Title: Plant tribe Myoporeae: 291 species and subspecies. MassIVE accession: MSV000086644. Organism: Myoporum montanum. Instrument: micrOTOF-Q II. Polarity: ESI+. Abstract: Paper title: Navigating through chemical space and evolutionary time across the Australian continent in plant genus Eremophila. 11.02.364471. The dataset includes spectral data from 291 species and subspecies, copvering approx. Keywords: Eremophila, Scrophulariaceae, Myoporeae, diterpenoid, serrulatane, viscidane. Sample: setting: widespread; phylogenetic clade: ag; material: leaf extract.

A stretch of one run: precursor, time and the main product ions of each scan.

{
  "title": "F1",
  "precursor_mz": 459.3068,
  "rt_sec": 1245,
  "mz": [343.2609,339.2295,329.2480,277.1845,203.1116,201.0880,183.0976,165.1240,163.1272,148.0106,147.1177,147.0134,138.1332,137.1332,109.1023,95.0835,85.0635,81.0699],
  "intensity": [6,6,6,6,7,8,6,42,7,7,19,6,9,100,6,18,17,28]
}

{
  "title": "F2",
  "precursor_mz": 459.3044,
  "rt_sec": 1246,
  "mz": [357.2300,286.1464,285.1479,277.1826,201.0904,195.1649,184.1387,183.1404,165.1707,165.1259,159.1215,147.1172,147.0161,138.1359,137.1297,109.1041,95.0887,81.0691],
  "intensity": [5,7,6,4,8,6,5,7,6,16,5,12,6,8,100,13,7,20]
}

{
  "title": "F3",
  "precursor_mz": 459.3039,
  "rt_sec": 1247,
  "mz": [339.2361,318.2107,311.2365,285.1501,255.2055,201.0909,183.1390,165.1251,147.1140,147.0186,138.1357,137.1311,109.1003,107.0834,95.0863,94.0397,85.0662,81.0695],
  "intensity": [7,4,5,6,4,14,12,16,11,5,7,100,4,5,14,4,5,23]
}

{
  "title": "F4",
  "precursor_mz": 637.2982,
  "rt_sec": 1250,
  "mz": [637.3058,621.5406,583.3929,583.2585,582.2674,581.5883,581.2436,526.1768,525.1794,394.0779,183.1638],
  "intensity": [100,5,5,5,14,5,49,5,7,5,6]
}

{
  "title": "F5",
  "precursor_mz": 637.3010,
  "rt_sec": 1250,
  "mz": [637.3066,582.2429,581.4471,581.2385,525.1749],
  "intensity": [100,20,5,62,11]
}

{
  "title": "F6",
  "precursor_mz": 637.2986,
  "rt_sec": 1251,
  "mz": [583.2517,582.2436,581.2393,580.1569,526.1425,525.1960,393.0956,83.0535],
  "intensity": [14,41,100,7,10,18,11,11]
}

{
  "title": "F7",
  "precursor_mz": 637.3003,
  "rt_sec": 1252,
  "mz": [637.3052,583.2866,582.2393,581.2479,526.1760,525.1974,337.0334],
  "intensity": [100,5,25,57,5,5,6]
}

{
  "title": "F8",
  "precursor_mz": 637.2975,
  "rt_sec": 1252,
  "mz": [637.3003,583.2414,582.3102,582.2435,581.2444,525.1689,396.2859,393.0851,155.1618,137.1332],
  "intensity": [100,5,7,24,82,9,4,5,4,4]
}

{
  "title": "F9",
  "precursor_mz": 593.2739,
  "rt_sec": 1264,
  "mz": [593.2746,591.2633,533.2463],
  "intensity": [100,8,6]
}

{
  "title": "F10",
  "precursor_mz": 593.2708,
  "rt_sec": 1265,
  "mz": [593.2770,591.2460,533.2780,273.1731],
  "intensity": [100,3,6,2]
}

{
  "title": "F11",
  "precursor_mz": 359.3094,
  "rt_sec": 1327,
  "mz": [342.3103,341.3078,267.2685,151.1452,123.1142,111.1165,109.1025,99.1174,97.0997,96.0845,95.0853,85.0999,83.0854,81.0696,72.0945,71.0858,69.0689,67.0538],
  "intensity": [14,24,22,8,19,33,32,15,41,7,98,86,34,46,8,100,21,14]
}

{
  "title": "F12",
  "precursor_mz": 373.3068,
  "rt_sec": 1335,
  "mz": [292.2040,170.1253,169.1207,142.1323,141.1281,127.0744,121.0636,85.0672,69.0310,67.0498],
  "intensity": [7,6,47,11,100,7,6,20,12,5]
}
